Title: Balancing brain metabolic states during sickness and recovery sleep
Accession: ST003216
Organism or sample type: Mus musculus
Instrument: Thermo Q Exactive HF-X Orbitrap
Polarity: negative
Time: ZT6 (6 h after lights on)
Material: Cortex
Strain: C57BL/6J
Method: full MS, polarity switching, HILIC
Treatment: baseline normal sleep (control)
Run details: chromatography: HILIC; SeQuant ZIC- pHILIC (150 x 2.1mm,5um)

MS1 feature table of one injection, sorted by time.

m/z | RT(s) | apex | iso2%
69.0094 | 174 | 6.0e5 | -
136.9912 | 174 | 5.7e5 | -
65.9984 | 174 | 4.7e5 | -
279.1633 | 174 | 4.6e5 | -
66.0097 | 174 | 4.0e5 | -
133.0518 | 175 | 2.2e6 | -
208.0647 | 175 | 1.9e6 | -
148.0515 | 175 | 1.5e6 | -
81.0458 | 175 | 1.0e6 | -
99.0199 | 175 | 9.0e5 | -
82.0298 | 175 | 8.5e5 | -
478.2938 | 175 | 7.6e5 | -
108.0202 | 175 | 6.9e5 | -
86.0247 | 175 | 6.6e5 | -
241.9962 | 175 | 6.2e5 | -
76.9699 | 175 | 5.1e5 | -
93.0093 | 175 | 4.9e5 | -
114.0195 | 175 | 4.8e5 | -
480.3093 | 175 | 4.3e5 | -
469.1003 | 176 | 2.9e6 | -
143.0348 | 176 | 2.8e6 | -
435.2515 | 176 | 2.6e6 | -
110.9579 | 176 | 1.9e6 | -
452.2782 | 176 | 1.6e6 | -
582.3416 | 176 | 1.4e6 | -
572.2185 | 176 | 1.1e6 | -
194.0490 | 176 | 9.7e5 | -
308.1631 | 176 | 9.0e5 | -
226.1083 | 176 | 8.7e5 | -
468.1040 | 176 | 8.3e5 | -
584.3578 | 176 | 7.5e5 | -
273.0914 | 176 | 7.2e5 | -
451.0898 | 176 | 6.1e5 | -
437.2669 | 176 | 5.3e5 | -
359.0300 | 176 | 4.8e5 | -
157.0504 | 176 | 4.8e5 | -
372.1791 | 176 | 4.6e5 | -
253.2172 | 176 | 4.4e5 | -
350.1372 | 176 | 4.0e5 | -
321.1552 | 177 | 4.5e6 | -
409.2358 | 177 | 4.2e6 | -
143.0712 | 177 | 4.0e6 | -
134.0470 | 177 | 3.9e6 | -
133.0505 | 177 | 3.8e6 | -
180.0335 | 177 | 3.5e6 | -
187.1087 | 177 | 3.3e6 | -
129.0556 | 177 | 3.3e6 | -
111.0086 | 177 | 3.2e6 | -
130.0508 | 177 | 3.0e6 | -
217.1192 | 177 | 3.0e6 | -
215.0922 | 177 | 2.5e6 | -
145.0505 | 177 | 2.5e6 | -
103.0036 | 177 | 2.0e6 | -
137.0355 | 177 | 2.0e6 | -
111.0199 | 177 | 1.9e6 | -
99.0087 | 177 | 1.8e6 | -
131.0712 | 177 | 1.6e6 | -
158.0459 | 177 | 1.4e6 | -
258.1457 | 177 | 1.3e6 | -
156.0665 | 177 | 1.3e6 | -
227.2016 | 177 | 1.3e6 | -
188.0564 | 177 | 1.3e6 | -
167.0017 | 177 | 1.2e6 | -
101.0243 | 177 | 1.2e6 | -
192.0697 | 177 | 1.2e6 | -
494.3253 | 177 | 1.2e6 | -
170.0821 | 177 | 1.1e6 | -
133.0868 | 177 | 1.0e6 | -
159.0660 | 177 | 9.6e5 | -
247.1186 | 177 | 9.5e5 | -
131.0348 | 177 | 9.1e5 | -
201.0768 | 177 | 9.1e5 | -
174.0229 | 177 | 8.8e5 | -
220.0648 | 177 | 8.6e5 | -
261.1341 | 177 | 8.2e5 | -
241.0829 | 177 | 7.7e5 | -
233.1029 | 177 | 7.4e5 | -
88.0404 | 177 | 6.7e5 | -
251.1037 | 177 | 6.5e5 | -
160.0622 | 177 | 6.4e5 | -
173.0458 | 177 | 6.2e5 | -
293.1503 | 177 | 6.1e5 | -
185.0453 | 177 | 5.9e5 | -
99.0451 | 177 | 5.7e5 | -
145.0141 | 177 | 5.6e5 | -
165.0556 | 177 | 5.6e5 | -
100.0403 | 177 | 5.5e5 | -
231.1348 | 177 | 5.4e5 | -
231.0872 | 177 | 5.3e5 | -
187.0797 | 177 | 5.1e5 | -
215.1037 | 177 | 5.1e5 | -
188.0930 | 177 | 5.0e5 | -
185.0816 | 177 | 5.0e5 | -
156.0301 | 177 | 4.7e5 | -
103.9988 | 177 | 4.7e5 | -
189.0403 | 177 | 4.6e5 | -
201.1244 | 177 | 4.6e5 | -
145.0869 | 177 | 4.6e5 | -
171.0660 | 177 | 4.5e5 | -
187.0973 | 177 | 4.3e5 | -
